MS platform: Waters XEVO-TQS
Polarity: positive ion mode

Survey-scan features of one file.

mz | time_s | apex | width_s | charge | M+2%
152.237 | 158 | 4.9e7 | 13 | - | -
458.175 | 161 | 1.3e8 | 226 | - | -
331.619 | 161 | 6.7e7 | 172 | - | -
304.092 | 169 | 1.3e8 | 213 | - | -
359.722 | 178 | 1.3e8 | 223 | - | -
140.009 | 185 | 2.7e7 | 49 | - | -
140.073 | 188 | 2.8e7 | 49 | - | -
139.881 | 188 | 2.8e7 | 49 | - | -
333.667 | 194 | 1.3e8 | 223 | - | -
514.506 | 197 | 1.3e8 | 365 | - | -
304.156 | 197 | 1.3e8 | 213 | - | -
304.028 | 197 | 1.3e8 | 213 | - | -
304.412 | 197 | 1.3e8 | 213 | - | -
304.348 | 197 | 1.3e8 | 213 | - | -
304.284 | 197 | 1.3e8 | 213 | - | -
359.722 | 197 | 1.3e8 | 223 | - | -
458.303 | 197 | 1.3e8 | 226 | - | -
833.778 | 197 | 3.4e7 | 35 | - | -
833.970 | 197 | 3.3e7 | 41 | - | -
834.290 | 197 | 2.7e7 | 28 | - | -
514.377 | 200 | 1.3e8 | 365 | - | -
514.442 | 200 | 1.3e8 | 365 | - | -
361.642 | 200 | 1.3e8 | 223 | - | -
833.906 | 200 | 3.1e7 | 35 | - | -
610.009 | 204 | 4.0e7 | 25 | - | -
609.689 | 204 | 3.8e7 | 25 | - | -
685.347 | 204 | 3.7e7 | 28 | - | -
609.817 | 204 | 3.5e7 | 28 | - | -
609.945 | 204 | 3.5e7 | 28 | - | -
609.753 | 204 | 3.5e7 | 28 | - | -
610.201 | 204 | 3.4e7 | 28 | - | -
610.073 | 204 | 3.4e7 | 28 | - | -
610.137 | 204 | 3.3e7 | 28 | - | -
610.265 | 204 | 3.1e7 | 25 | - | -
609.625 | 204 | 3.1e7 | 32 | - | -
609.561 | 204 | 3.1e7 | 25 | - | -
610.329 | 204 | 3.0e7 | 28 | - | -
609.881 | 207 | 3.6e7 | 28 | - | -
610.393 | 207 | 2.7e7 | 28 | - | -
359.722 | 235 | 1.3e8 | 223 | - | -
140.009 | 251 | 3.1e7 | 38 | - | -
139.881 | 254 | 2.9e7 | 38 | - | -
140.137 | 254 | 2.8e7 | 38 | - | -
139.753 | 254 | 2.7e7 | 35 | - | -
139.817 | 254 | 2.6e7 | 38 | - | -
139.945 | 257 | 3.3e7 | 38 | - | -
140.073 | 261 | 2.9e7 | 35 | - | -
514.890 | 273 | 1.3e8 | 32 | - | -
514.954 | 273 | 1.3e8 | 28 | - | -
515.018 | 273 | 1.3e8 | 28 | - | -
515.082 | 273 | 1.3e8 | 28 | - | -
515.146 | 273 | 1.3e8 | 28 | - | -
515.210 | 273 | 1.3e8 | 25 | - | -
515.274 | 273 | 1.3e8 | 25 | - | -
514.826 | 273 | 1.3e8 | 35 | - | -
514.313 | 273 | 1.3e8 | 365 | - | -
514.377 | 273 | 1.3e8 | 365 | - | -
514.442 | 273 | 1.3e8 | 365 | - | -
514.506 | 273 | 1.3e8 | 365 | - | -
514.569 | 273 | 1.3e8 | 362 | - | -
514.634 | 273 | 1.3e8 | 355 | - | -
514.698 | 273 | 1.3e8 | 166 | - | -
514.762 | 273 | 1.3e8 | 35 | - | -
187.385 | 273 | 1.3e8 | 16 | - | -
186.489 | 273 | 1.3e8 | 16 | - | -
268.946 | 273 | 1.3e8 | 35 | - | -
268.626 | 273 | 1.3e8 | 41 | - | -
268.562 | 273 | 1.3e8 | 35 | - | -
268.498 | 273 | 1.3e8 | 32 | - | -
268.434 | 273 | 1.3e8 | 25 | - | -
105.180 | 273 | 1.3e8 | 19 | - | -
104.860 | 273 | 1.3e8 | 19 | - | -
270.034 | 273 | 1.3e8 | 19 | - | -
269.906 | 273 | 1.3e8 | 19 | - | -
269.714 | 273 | 1.2e8 | 19 | - | -
268.370 | 273 | 1.2e8 | 19 | - | -
269.778 | 273 | 1.2e8 | 19 | - | -
104.668 | 273 | 1.2e8 | 16 | - | -
270.162 | 273 | 1.2e8 | 19 | - | -
104.604 | 273 | 1.0e8 | 16 | - | -
351.272 | 273 | 8.8e7 | 16 | - | -
187.449 | 273 | 8.5e7 | 16 | - | -
186.425 | 273 | 7.6e7 | 13 | - | -
104.540 | 273 | 7.1e7 | 16 | - | -
350.375 | 273 | 4.9e7 | 16 | - | -
515.338 | 276 | 1.3e8 | 25 | - | -
515.402 | 276 | 1.3e8 | 22 | - | -
515.466 | 276 | 1.3e8 | 22 | - | -
515.530 | 276 | 1.3e8 | 22 | - | -
515.594 | 276 | 1.3e8 | 19 | - | -
515.658 | 276 | 1.3e8 | 19 | - | -
515.722 | 276 | 1.3e8 | 19 | - | -
515.786 | 276 | 1.3e8 | 19 | - | -
515.850 | 276 | 1.3e8 | 19 | - | -
515.914 | 276 | 1.3e8 | 19 | - | -
515.978 | 276 | 1.3e8 | 16 | - | -
516.042 | 276 | 1.3e8 | 13 | - | -
596.247 | 276 | 1.3e8 | 16 | - | -
596.311 | 276 | 1.3e8 | 19 | - | -
596.375 | 276 | 1.3e8 | 19 | - | -
678.306 | 276 | 1.3e8 | 16 | - | -
678.370 | 276 | 1.3e8 | 19 | - | -
678.434 | 276 | 1.3e8 | 19 | - | -
678.498 | 276 | 1.3e8 | 19 | - | -
678.562 | 276 | 1.3e8 | 19 | - | -
678.626 | 276 | 1.3e8 | 19 | - | -
678.690 | 276 | 1.3e8 | 19 | - | -
678.754 | 276 | 1.3e8 | 19 | - | -
678.818 | 276 | 1.3e8 | 19 | - | -
678.882 | 276 | 1.3e8 | 19 | - | -
678.946 | 276 | 1.3e8 | 19 | - | -
679.010 | 276 | 1.3e8 | 19 | - | -
679.074 | 276 | 1.3e8 | 19 | - | -
679.138 | 276 | 1.3e8 | 16 | - | -
679.202 | 276 | 1.3e8 | 16 | - | -
679.266 | 276 | 1.3e8 | 16 | - | -
679.330 | 276 | 1.3e8 | 16 | - | -
679.394 | 276 | 1.3e8 | 13 | - | -
679.458 | 276 | 1.3e8 | 13 | - | -
678.242 | 276 | 1.3e8 | 16 | - | -
678.178 | 276 | 1.3e8 | 13 | - | -
597.143 | 276 | 1.3e8 | 19 | - | -
597.207 | 276 | 1.3e8 | 16 | - | -
597.271 | 276 | 1.3e8 | 16 | - | -
597.335 | 276 | 1.3e8 | 16 | - | -
432.314 | 276 | 1.3e8 | 16 | - | -
433.338 | 276 | 1.3e8 | 19 | - | -
433.402 | 276 | 1.3e8 | 16 | - | -
269.458 | 276 | 1.3e8 | 25 | - | -
761.195 | 276 | 1.3e8 | 16 | - | -
761.259 | 276 | 1.3e8 | 16 | - | -
761.323 | 276 | 1.3e8 | 13 | - | -
761.387 | 276 | 1.3e8 | 13 | - | -
761.131 | 276 | 1.3e8 | 16 | - | -
760.491 | 276 | 1.3e8 | 25 | - | -
760.427 | 276 | 1.3e8 | 19 | - | -
760.363 | 276 | 1.3e8 | 19 | - | -
760.555 | 276 | 1.3e8 | 25 | - | -
760.299 | 276 | 1.3e8 | 16 | - | -
760.619 | 276 | 1.3e8 | 22 | - | -
760.683 | 276 | 1.3e8 | 22 | - | -
760.235 | 276 | 1.3e8 | 16 | - | -
350.952 | 276 | 1.3e8 | 16 | - | -
760.171 | 276 | 1.3e8 | 16 | - | -
760.811 | 276 | 1.3e8 | 25 | - | -
760.875 | 276 | 1.3e8 | 19 | - | -
760.939 | 276 | 1.3e8 | 25 | - | -
761.003 | 276 | 1.3e8 | 16 | - | -
761.067 | 276 | 1.3e8 | 16 | - | -
760.747 | 276 | 1.3e8 | 22 | - | -
350.824 | 276 | 1.3e8 | 16 | - | -
843.123 | 276 | 1.3e8 | 16 | - | -
842.867 | 276 | 1.3e8 | 16 | - | -
842.803 | 276 | 1.3e8 | 16 | - | -
842.739 | 276 | 1.3e8 | 16 | - | -
842.675 | 276 | 1.3e8 | 16 | - | -
842.611 | 276 | 1.3e8 | 16 | - | -
842.995 | 276 | 1.3e8 | 16 | - | -
843.187 | 276 | 1.3e8 | 16 | - | -
842.291 | 276 | 1.3e8 | 16 | - | -
843.251 | 276 | 1.3e8 | 16 | - | -
842.931 | 276 | 1.3e8 | 16 | - | -
843.059 | 276 | 1.3e8 | 16 | - | -
842.355 | 276 | 1.3e8 | 16 | - | -
842.419 | 276 | 1.3e8 | 16 | - | -
843.315 | 276 | 1.3e8 | 13 | - | -
842.163 | 276 | 1.3e8 | 16 | - | -
842.483 | 276 | 1.3e8 | 16 | - | -
842.547 | 276 | 1.3e8 | 16 | - | -
842.227 | 276 | 1.3e8 | 16 | - | -
597.463 | 276 | 1.3e8 | 13 | - | -
761.451 | 276 | 1.3e8 | 13 | - | -
350.888 | 276 | 1.3e8 | 16 | - | -
269.522 | 276 | 1.3e8 | 19 | - | -
350.760 | 276 | 1.3e8 | 16 | - | -
597.399 | 276 | 1.3e8 | 16 | - | -
351.016 | 276 | 1.3e8 | 16 | - | -
350.695 | 276 | 1.3e8 | 16 | - | -
433.466 | 276 | 1.3e8 | 13 | - | -
516.106 | 276 | 1.3e8 | 13 | - | -
351.144 | 276 | 1.3e8 | 16 | - | -
351.080 | 276 | 1.3e8 | 16 | - | -
679.522 | 276 | 1.3e8 | 13 | - | -
269.970 | 276 | 1.3e8 | 19 | - | -
350.631 | 276 | 1.3e8 | 16 | - | -
761.643 | 276 | 1.3e8 | 13 | - | -
761.515 | 276 | 1.3e8 | 13 | - | -
761.579 | 276 | 1.3e8 | 13 | - | -
679.586 | 276 | 1.3e8 | 13 | - | -
516.170 | 276 | 1.3e8 | 13 | - | -
433.530 | 276 | 1.3e8 | 13 | - | -
350.567 | 276 | 1.3e8 | 16 | - | -
597.527 | 276 | 1.3e8 | 13 | - | -
760.107 | 276 | 1.2e8 | 13 | - | -
761.707 | 276 | 1.2e8 | 13 | - | -
679.714 | 276 | 1.2e8 | 13 | - | -
679.650 | 276 | 1.2e8 | 13 | - | -
269.842 | 276 | 1.2e8 | 19 | - | -
597.591 | 276 | 1.2e8 | 13 | - | -
270.098 | 276 | 1.2e8 | 19 | - | -
269.586 | 276 | 1.2e8 | 19 | - | -
679.842 | 276 | 1.2e8 | 13 | - | -
761.771 | 276 | 1.2e8 | 13 | - | -
679.778 | 276 | 1.2e8 | 13 | - | -
351.208 | 276 | 1.2e8 | 16 | - | -
269.650 | 276 | 1.2e8 | 19 | - | -
596.183 | 276 | 1.1e8 | 13 | - | -
433.594 | 276 | 1.1e8 | 13 | - | -
597.783 | 276 | 1.1e8 | 13 | - | -
597.655 | 276 | 1.1e8 | 13 | - | -
433.658 | 276 | 1.1e8 | 13 | - | -
433.850 | 276 | 1.1e8 | 13 | - | -
597.847 | 276 | 1.1e8 | 13 | - | -
679.906 | 276 | 1.1e8 | 13 | - | -
350.503 | 276 | 1.1e8 | 16 | - | -
433.978 | 276 | 1.1e8 | 13 | - | -
270.226 | 276 | 1.1e8 | 19 | - | -
597.719 | 276 | 1.1e8 | 13 | - | -
761.899 | 276 | 1.1e8 | 13 | - | -
433.722 | 276 | 1.1e8 | 13 | - | -
433.914 | 276 | 1.0e8 | 13 | - | -
516.234 | 276 | 1.0e8 | 13 | - | -
434.042 | 276 | 1.0e8 | 13 | - | -
597.911 | 276 | 1.0e8 | 13 | - | -
679.970 | 276 | 1.0e8 | 13 | - | -
433.786 | 276 | 9.7e7 | 13 | - | -
432.250 | 276 | 9.7e7 | 13 | - | -
434.106 | 276 | 9.7e7 | 13 | - | -
678.114 | 276 | 9.6e7 | 16 | - | -
597.975 | 276 | 9.5e7 | 13 | - | -
598.039 | 276 | 9.2e7 | 13 | - | -
680.034 | 276 | 9.2e7 | 13 | - | -
516.298 | 276 | 8.9e7 | 13 | - | -
434.170 | 276 | 8.7e7 | 13 | - | -
598.103 | 276 | 8.2e7 | 13 | - | -
350.439 | 276 | 8.1e7 | 16 | - | -
680.098 | 276 | 8.0e7 | 13 | - | -
680.162 | 276 | 7.7e7 | 13 | - | -
598.167 | 276 | 7.2e7 | 13 | - | -
270.290 | 276 | 7.1e7 | 16 | - | -
516.362 | 276 | 6.7e7 | 13 | - | -
434.234 | 276 | 6.6e7 | 13 | - | -
351.336 | 276 | 5.7e7 | 16 | - | -
516.426 | 276 | 5.6e7 | 19 | - | -
760.043 | 276 | 5.5e7 | 16 | - | -
516.490 | 276 | 5.0e7 | 19 | - | -
516.554 | 276 | 4.9e7 | 13 | - | -
270.354 | 276 | 4.8e7 | 13 | - | -
516.746 | 276 | 4.8e7 | 13 | - | -
516.682 | 276 | 4.5e7 | 22 | - | -
516.618 | 276 | 4.4e7 | 13 | - | -
596.119 | 276 | 4.4e7 | 13 | - | -
538.766 | 283 | 6.8e7 | 22 | - | -
538.830 | 283 | 6.7e7 | 25 | - | -
538.702 | 283 | 6.5e7 | 22 | - | -
620.826 | 283 | 6.1e7 | 22 | - | -
702.693 | 283 | 6.0e7 | 22 | - | -
620.698 | 283 | 6.0e7 | 22 | - | -
702.629 | 283 | 5.9e7 | 22 | - | -
784.813 | 283 | 5.9e7 | 22 | - | -
702.501 | 283 | 5.8e7 | 22 | - | -
784.686 | 283 | 5.6e7 | 22 | - | -
621.018 | 283 | 5.5e7 | 22 | - | -
784.621 | 283 | 5.5e7 | 19 | - | -
784.558 | 283 | 5.5e7 | 22 | - | -
539.086 | 283 | 5.4e7 | 22 | - | -
702.565 | 283 | 5.4e7 | 22 | - | -
784.494 | 283 | 5.4e7 | 22 | - | -
784.750 | 283 | 5.3e7 | 22 | - | -
538.446 | 283 | 5.3e7 | 22 | - | -
620.442 | 283 | 5.3e7 | 22 | - | -
702.373 | 283 | 5.2e7 | 22 | - | -
784.878 | 283 | 5.0e7 | 19 | - | -
784.429 | 283 | 5.0e7 | 22 | - | -
784.942 | 283 | 4.9e7 | 22 | - | -
784.365 | 283 | 4.7e7 | 19 | - | -
784.302 | 283 | 4.5e7 | 19 | - | -
456.767 | 283 | 4.4e7 | 25 | - | -
785.006 | 283 | 4.3e7 | 19 | - | -
567.890 | 283 | 4.0e7 | 16 | - | -
785.070 | 283 | 4.0e7 | 19 | - | -
456.703 | 283 | 3.9e7 | 25 | - | -
702.245 | 283 | 3.6e7 | 19 | - | -
620.250 | 283 | 3.1e7 | 19 | - | -
703.141 | 283 | 3.1e7 | 19 | - | -
292.761 | 286 | 6.6e7 | 25 | - | -
538.894 | 286 | 6.4e7 | 22 | - | -
293.017 | 286 | 6.4e7 | 25 | - | -
538.958 | 286 | 6.4e7 | 22 | - | -
292.953 | 286 | 6.2e7 | 25 | - | -
538.574 | 286 | 6.2e7 | 22 | - | -
292.889 | 286 | 6.2e7 | 25 | - | -
539.022 | 286 | 6.2e7 | 25 | - | -
292.825 | 286 | 5.9e7 | 25 | - | -
293.145 | 286 | 5.9e7 | 25 | - | -
293.081 | 286 | 5.7e7 | 25 | - | -
292.633 | 286 | 5.7e7 | 25 | - | -
538.510 | 286 | 5.6e7 | 22 | - | -
292.697 | 286 | 5.6e7 | 25 | - | -
620.506 | 286 | 5.6e7 | 22 | - | -
292.569 | 286 | 4.9e7 | 25 | - | -
293.209 | 286 | 4.8e7 | 25 | - | -
292.505 | 286 | 4.7e7 | 25 | - | -
538.318 | 286 | 4.0e7 | 22 | - | -
456.959 | 286 | 3.8e7 | 25 | - | -
456.895 | 286 | 3.7e7 | 25 | - | -
456.639 | 286 | 3.7e7 | 25 | - | -
456.575 | 286 | 3.7e7 | 25 | - | -
292.441 | 286 | 3.6e7 | 25 | - | -
374.701 | 286 | 3.1e7 | 13 | - | -
374.957 | 286 | 2.8e7 | 28 | - | -
374.573 | 286 | 2.8e7 | 16 | - | -
374.509 | 286 | 2.8e7 | 16 | - | -
374.637 | 286 | 2.7e7 | 16 | - | -
375.085 | 286 | 2.7e7 | 16 | - | -
128.869 | 289 | 8.4e7 | 38 | - | -
129.061 | 289 | 8.3e7 | 38 | - | -
129.125 | 289 | 8.2e7 | 38 | - | -
128.997 | 289 | 8.2e7 | 32 | - | -
128.805 | 289 | 8.1e7 | 38 | - | -
128.741 | 289 | 7.7e7 | 38 | - | -
486.276 | 289 | 7.1e7 | 190 | - | -
129.189 | 289 | 7.1e7 | 32 | - | -
128.677 | 289 | 6.8e7 | 41 | - | -
128.613 | 289 | 6.1e7 | 28 | - | -
129.253 | 289 | 5.4e7 | 41 | - | -
128.549 | 289 | 4.8e7 | 25 | - | -
458.879 | 289 | 4.5e7 | 180 | - | -
459.007 | 289 | 4.5e7 | 187 | - | -
458.943 | 289 | 4.3e7 | 187 | - | -
459.647 | 289 | 3.6e7 | 177 | - | -
128.933 | 292 | 8.6e7 | 41 | - | -
513.865 | 292 | 6.1e7 | 177 | - | -
459.199 | 292 | 4.7e7 | 193 | - | -
459.583 | 292 | 3.8e7 | 187 | - | -
513.801 | 292 | 3.6e7 | 168 | - | -
129.317 | 292 | 2.9e7 | 25 | - | -
487.173 | 292 | 2.9e7 | 187 | - | -
458.431 | 295 | 1.1e8 | 199 | - | -
514.057 | 295 | 9.3e7 | 177 | - | -
457.983 | 295 | 9.1e7 | 199 | - | -
487.301 | 295 | 3.0e7 | 183 | - | -
486.853 | 295 | 2.9e7 | 193 | - | -
128.485 | 295 | 2.7e7 | 28 | - | -
487.237 | 295 | 2.7e7 | 187 | - | -
513.993 | 308 | 8.6e7 | 177 | - | -
513.929 | 308 | 7.4e7 | 180 | - | -
486.212 | 314 | 6.9e7 | 193 | - | -
486.468 | 314 | 6.6e7 | 187 | - | -
486.404 | 317 | 6.7e7 | 193 | - | -
331.619 | 317 | 5.3e7 | 183 | - | -
485.828 | 317 | 3.3e7 | 180 | - | -
487.109 | 317 | 2.7e7 | 183 | - | -
487.045 | 317 | 2.6e7 | 180 | - | -
486.340 | 321 | 6.5e7 | 187 | - | -
486.148 | 321 | 6.3e7 | 193 | - | -
486.789 | 321 | 3.4e7 | 190 | - | -
486.981 | 321 | 2.7e7 | 171 | - | -
485.892 | 324 | 4.9e7 | 183 | - | -
487.493 | 324 | 2.8e7 | 180 | - | -
486.917 | 340 | 2.7e7 | 190 | - | -
486.084 | 349 | 6.0e7 | 193 | - | -
486.724 | 352 | 4.1e7 | 190 | - | -
487.429 | 352 | 2.9e7 | 183 | - | -
267.730 | 371 | 2.9e7 | 161 | - | -
758.123 | 374 | 3.1e7 | 98 | - | -
268.178 | 378 | 3.1e7 | 161 | - | -
267.794 | 378 | 3.0e7 | 171 | - | -
268.114 | 381 | 3.2e7 | 164 | - | -
757.547 | 384 | 3.0e7 | 95 | - | -
759.019 | 384 | 2.8e7 | 104 | - | -
757.931 | 387 | 3.1e7 | 101 | - | -
757.611 | 387 | 3.0e7 | 95 | - | -
757.739 | 390 | 3.4e7 | 92 | - | -
757.675 | 393 | 3.0e7 | 95 | - | -
758.059 | 400 | 3.4e7 | 101 | - | -
267.858 | 400 | 3.2e7 | 164 | - | -
757.995 | 400 | 3.2e7 | 95 | - | -
757.867 | 400 | 3.1e7 | 95 | - | -
757.803 | 400 | 3.1e7 | 98 | - | -
683.938 | 400 | 3.1e7 | 104 | - | -
758.187 | 400 | 2.9e7 | 104 | - | -
758.443 | 400 | 2.7e7 | 95 | - | -
162.993 | 409 | 3.4e7 | 22 | - | -
162.737 | 409 | 3.3e7 | 22 | - | -
162.801 | 409 | 3.1e7 | 22 | - | -
163.057 | 409 | 3.1e7 | 22 | - | -
163.121 | 409 | 3.0e7 | 22 | - | -
162.609 | 409 | 2.8e7 | 22 | - | -
162.929 | 409 | 2.8e7 | 22 | - | -
163.185 | 409 | 2.7e7 | 22 | - | -
162.865 | 412 | 3.3e7 | 22 | - | -
148.012 | 422 | 4.7e7 | 16 | - | -
147.948 | 422 | 4.6e7 | 16 | - | -
148.076 | 422 | 4.3e7 | 16 | - | -
148.204 | 422 | 4.3e7 | 16 | - | -
147.820 | 422 | 4.2e7 | 16 | - | -
147.884 | 422 | 4.1e7 | 16 | - | -
130.085 | 422 | 4.0e7 | 16 | - | -
148.140 | 422 | 4.0e7 | 16 | - | -
